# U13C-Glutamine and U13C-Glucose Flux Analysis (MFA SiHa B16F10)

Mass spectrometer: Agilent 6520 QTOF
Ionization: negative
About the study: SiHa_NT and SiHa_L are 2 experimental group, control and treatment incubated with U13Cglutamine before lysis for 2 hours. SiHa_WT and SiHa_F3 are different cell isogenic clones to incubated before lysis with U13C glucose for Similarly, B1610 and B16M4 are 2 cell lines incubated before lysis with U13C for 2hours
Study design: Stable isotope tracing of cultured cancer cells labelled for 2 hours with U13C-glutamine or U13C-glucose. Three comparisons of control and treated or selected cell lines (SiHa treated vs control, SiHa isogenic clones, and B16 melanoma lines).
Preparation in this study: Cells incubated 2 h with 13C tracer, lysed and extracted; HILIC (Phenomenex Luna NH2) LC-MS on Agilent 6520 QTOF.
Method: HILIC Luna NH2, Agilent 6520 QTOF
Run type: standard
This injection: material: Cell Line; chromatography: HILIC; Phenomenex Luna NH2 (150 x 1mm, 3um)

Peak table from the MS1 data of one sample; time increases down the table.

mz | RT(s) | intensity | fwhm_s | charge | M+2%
278.932 | 1337 | 1.1e3 | 29 | - | -
366.887 | 1338 | 2.5e3 | 54 | - | -
239.912 | 1338 | 1.1e3 | 14 | - | -
257.071 | 1339 | 2.0e3 | 60 | - | -
956.974 | 1339 | 9.3e2 | 52 | - | -
428.253 | 1340 | 1.1e3 | 59 | - | -
552.807 | 1341 | 1.2e3 | 7 | - | -
473.296 | 1341 | 1.1e3 | 56 | - | -
413.826 | 1342 | 1.9e3 | 33 | - | -
259.921 | 1342 | 9.5e2 | 31 | - | -
511.291 | 1343 | 1.1e3 | 62 | - | -
540.357 | 1345 | 9.8e2 | 6 | - | -
318.891 | 1345 | 9.4e2 | 16 | - | -
483.295 | 1346 | 1.1e3 | 24 | - | -
499.313 | 1348 | 9.8e2 | 6 | - | -
513.307 | 1350 | 1.7e3 | 94 | - | -
442.865 | 1351 | 1.6e3 | 18 | - | -
239.911 | 1351 | 1.1e3 | 18 | - | -
233.060 | 1351 | 1.0e3 | 9 | - | -
540.351 | 1352 | 1.1e3 | 12 | - | -
514.334 | 1353 | 1.9e3 | 24 | - | -
473.293 | 1353 | 1.2e3 | 8 | - | -
499.305 | 1353 | 1.1e3 | 58 | - | -
480.287 | 1353 | 1.0e3 | 85 | - | -
552.795 | 1355 | 1.4e3 | 30 | - | -
967.999 | 1357 | 2.0e3 | 13 | 1 | -
295.890 | 1357 | 1.2e3 | 26 | - | -
1040.045 | 1357 | 1.1e3 | 79 | - | -
338.895 | 1358 | 2.0e3 | 28 | - | -
473.845 | 1358 | 1.4e3 | 103 | - | -
193.054 | 1360 | 1.5e3 | 79 | - | -
210.930 | 1360 | 1.2e3 | 13 | - | -
287.911 | 1361 | 1.5e3 | 45 | - | -
454.267 | 1361 | 1.2e3 | 17 | - | -
540.348 | 1362 | 1.0e3 | 15 | - | -
256.959 | 1364 | 1.3e3 | 18 | - | -
312.986 | 1366 | 2.2e3 | 127 | - | -
390.962 | 1366 | 1.1e3 | 7 | - | -
957.969 | 1367 | 1.5e3 | 95 | - | -
1001.920 | 1367 | 1.5e3 | 43 | - | -
413.832 | 1368 | 1.8e3 | 7 | - | -
612.785 | 1369 | 1.1e3 | 39 | 1 | -
366.886 | 1370 | 2.1e3 | 91 | - | -
487.290 | 1370 | 1.2e3 | 87 | - | -
508.813 | 1370 | 1.1e3 | 55 | 1 | -
331.002 | 1370 | 9.9e2 | 7 | - | -
253.023 | 1372 | 1.6e3 | 10 | - | -
551.769 | 1372 | 1.4e3 | 27 | - | -
210.933 | 1372 | 1.3e3 | 25 | - | -
476.840 | 1372 | 1.3e3 | 31 | - | -
276.880 | 1373 | 1.5e3 | 115 | - | -
128.035 | 1373 | 9.6e2 | 15 | - | -
450.311 | 1374 | 9.6e2 | 11 | - | -
339.122 | 1375 | 1.0e3 | 35 | - | -
552.794 | 1376 | 1.5e3 | 27 | - | -
321.866 | 1376 | 1.3e3 | 11 | - | -
331.002 | 1377 | 1.1e3 | 9 | - | -
346.877 | 1378 | 1.0e3 | 61 | - | -
996.004 | 1379 | 1.7e3 | 8 | - | -
540.355 | 1379 | 1.1e3 | 32 | - | -
239.913 | 1380 | 1.2e3 | 14 | - | -
278.929 | 1381 | 1.3e3 | 55 | - | -
366.890 | 1382 | 2.0e3 | 15 | - | -
321.871 | 1382 | 1.5e3 | 7 | - | -
454.268 | 1382 | 1.3e3 | 41 | - | -
536.807 | 1384 | 1.2e3 | 67 | - | -
476.840 | 1385 | 1.8e3 | 32 | - | -
256.958 | 1385 | 9.7e2 | 4 | - | -
345.013 | 1386 | 1.3e3 | 55 | - | -
365.888 | 1387 | 9.7e2 | 66 | - | -
432.833 | 1388 | 2.2e3 | 84 | - | -
492.800 | 1388 | 2.0e3 | 57 | - | -
476.844 | 1388 | 1.5e3 | 8 | - | -
373.866 | 1388 | 9.8e2 | 41 | - | -
533.814 | 1388 | 9.7e2 | 36 | - | -
442.866 | 1389 | 1.7e3 | 72 | - | -
473.293 | 1389 | 1.0e3 | 13 | - | -
414.871 | 1390 | 2.2e3 | 15 | - | -
295.889 | 1392 | 1.3e3 | 19 | - | -
278.930 | 1392 | 1.2e3 | 21 | - | -
413.827 | 1395 | 2.3e3 | 49 | - | -
390.963 | 1396 | 1.3e3 | 28 | - | -
321.865 | 1396 | 1.1e3 | 12 | - | -
483.293 | 1397 | 1.2e3 | 58 | - | -
331.000 | 1400 | 1.2e3 | 15 | - | -
456.833 | 1401 | 1.8e3 | 20 | - | -
295.890 | 1401 | 1.2e3 | 8 | - | -
431.835 | 1403 | 2.4e3 | 40 | - | -
535.807 | 1404 | 1.6e3 | 72 | - | -
193.054 | 1405 | 1.7e3 | 57 | - | -
256.961 | 1405 | 1.3e3 | 23 | - | -
210.934 | 1405 | 1.3e3 | 23 | - | -
630.762 | 1405 | 1.0e3 | 23 | - | -
345.016 | 1405 | 1.0e3 | 9 | - | -
156.945 | 1406 | 1.2e3 | 66 | - | -
540.350 | 1406 | 1.1e3 | 38 | - | -
431.832 | 1407 | 2.3e3 | 29 | - | -
536.804 | 1408 | 1.1e3 | 18 | - | -
295.886 | 1408 | 1.0e3 | 11 | - | -
551.773 | 1409 | 1.6e3 | 49 | - | -
287.912 | 1409 | 1.4e3 | 36 | - | -
257.924 | 1409 | 1.1e3 | 6 | - | -
398.863 | 1410 | 1.7e3 | 28 | - | -
476.838 | 1410 | 1.7e3 | 49 | - | -
473.847 | 1412 | 1.4e3 | 14 | - | -
612.781 | 1413 | 1.5e3 | 27 | - | -
498.311 | 1414 | 1.7e3 | 58 | - | -
866.007 | 1414 | 1.6e3 | 75 | - | -
536.810 | 1414 | 1.3e3 | 16 | - | -
398.866 | 1415 | 1.5e3 | 13 | - | -
345.014 | 1415 | 1.2e3 | 24 | - | -
395.865 | 1416 | 1.8e3 | 12 | - | -
444.858 | 1416 | 9.6e2 | 9 | - | -
511.297 | 1416 | 9.5e2 | 15 | - | -
456.835 | 1417 | 2.1e3 | 7 | - | -
513.307 | 1417 | 1.7e3 | 51 | - | -
295.889 | 1417 | 1.3e3 | 46 | - | -
552.798 | 1418 | 1.7e3 | 41 | - | -
1040.039 | 1418 | 1.2e3 | 63 | - | -
431.837 | 1419 | 2.1e3 | 11 | - | -
407.280 | 1420 | 2.4e3 | 64 | - | -
511.290 | 1420 | 9.5e2 | 15 | - | -
428.253 | 1421 | 1.1e3 | 44 | - | -
999.920 | 1422 | 1.6e3 | 107 | - | -
1001.922 | 1422 | 1.4e3 | 132 | - | -
233.062 | 1422 | 1.1e3 | 12 | - | -
705.994 | 1422 | 1.0e3 | 61 | - | -
414.823 | 1426 | 2.3e3 | 6 | - | -
390.963 | 1426 | 1.4e3 | 41 | - | -
473.298 | 1426 | 1.3e3 | 60 | - | -
210.930 | 1427 | 1.2e3 | 33 | - | -
508.815 | 1427 | 1.0e3 | 17 | 2 | -
480.287 | 1429 | 1.1e3 | 39 | - | -
454.266 | 1429 | 9.7e2 | 40 | - | -
594.777 | 1432 | 1.5e3 | 86 | - | -
239.914 | 1433 | 1.3e3 | 53 | - | -
456.831 | 1435 | 1.9e3 | 13 | - | -
330.996 | 1435 | 1.2e3 | 67 | - | -
513.300 | 1435 | 1.2e3 | 11 | - | -
514.333 | 1436 | 1.7e3 | 44 | - | -
629.748 | 1436 | 1.4e3 | 67 | - | -
287.910 | 1436 | 1.2e3 | 13 | - | -
630.755 | 1436 | 1.1e3 | 12 | - | -
345.014 | 1437 | 1.3e3 | 10 | - | -
239.911 | 1438 | 1.1e3 | 4 | - | -
193.054 | 1439 | 1.5e3 | 18 | - | -
193.911 | 1441 | 1.1e3 | 13 | - | -
276.881 | 1441 | 1.0e3 | 14 | - | -
156.945 | 1442 | 1.0e3 | 14 | - | -
373.867 | 1442 | 9.6e2 | 28 | - | -
612.787 | 1443 | 1.3e3 | 26 | - | -
275.880 | 1445 | 1.6e3 | 117 | - | -
398.861 | 1446 | 1.9e3 | 27 | 1 | -
339.122 | 1446 | 1.1e3 | 50 | - | -
492.799 | 1447 | 2.2e3 | 49 | - | -
483.297 | 1447 | 9.7e2 | 8 | - | -
431.837 | 1448 | 2.4e3 | 48 | - | -
442.861 | 1448 | 1.2e3 | 7 | - | -
1001.911 | 1448 | 1.1e3 | 27 | - | -
276.875 | 1448 | 1.1e3 | 17 | - | -
407.285 | 1449 | 2.2e3 | 9 | - | -
414.859 | 1449 | 2.1e3 | 11 | - | -
312.987 | 1450 | 2.3e3 | 56 | - | -
196.901 | 1450 | 1.9e3 | 10 | - | -
475.841 | 1451 | 2.1e3 | 58 | - | -
996.010 | 1451 | 1.9e3 | 32 | - | -
865.997 | 1451 | 1.1e3 | 10 | - | -
295.892 | 1452 | 1.4e3 | 12 | - | -
278.930 | 1452 | 1.1e3 | 20 | - | -
456.830 | 1453 | 1.9e3 | 12 | - | -
536.800 | 1453 | 1.4e3 | 10 | - | -
612.779 | 1453 | 1.2e3 | 10 | - | -
345.010 | 1453 | 1.1e3 | 17 | - | -
1040.048 | 1454 | 1.1e3 | 28 | - | -
239.914 | 1454 | 1.0e3 | 26 | - | -
312.983 | 1455 | 2.1e3 | 12 | - | -
366.887 | 1456 | 1.7e3 | 125 | - | -
442.868 | 1456 | 1.3e3 | 99 | 1 | -
330.999 | 1458 | 1.3e3 | 113 | - | -
193.906 | 1458 | 1.1e3 | 17 | - | -
373.867 | 1458 | 9.9e2 | 24 | - | -
1040.038 | 1458 | 9.4e2 | 29 | - | -
193.054 | 1459 | 1.9e3 | 38 | - | -
276.879 | 1459 | 9.9e2 | 6 | - | -
630.763 | 1460 | 1.2e3 | 26 | - | -
511.288 | 1460 | 9.5e2 | 10 | - | -
398.866 | 1461 | 1.8e3 | 30 | - | -
253.021 | 1461 | 1.7e3 | 245 | 1 | -
256.960 | 1461 | 1.1e3 | 61 | - | -
996.018 | 1462 | 1.6e3 | 21 | 1 | -
866.015 | 1462 | 1.1e3 | 21 | - | -
275.883 | 1463 | 1.6e3 | 25 | - | -
395.869 | 1464 | 2.1e3 | 239 | - | -
473.848 | 1464 | 1.7e3 | 36 | - | -
454.276 | 1464 | 9.4e2 | 14 | - | -
207.069 | 1465 | 1.2e3 | 101 | - | -
487.290 | 1465 | 1.2e3 | 28 | - | -
395.867 | 1466 | 1.9e3 | 10 | - | -
432.832 | 1467 | 2.2e3 | 17 | - | -
193.908 | 1467 | 1.1e3 | 40 | - | -
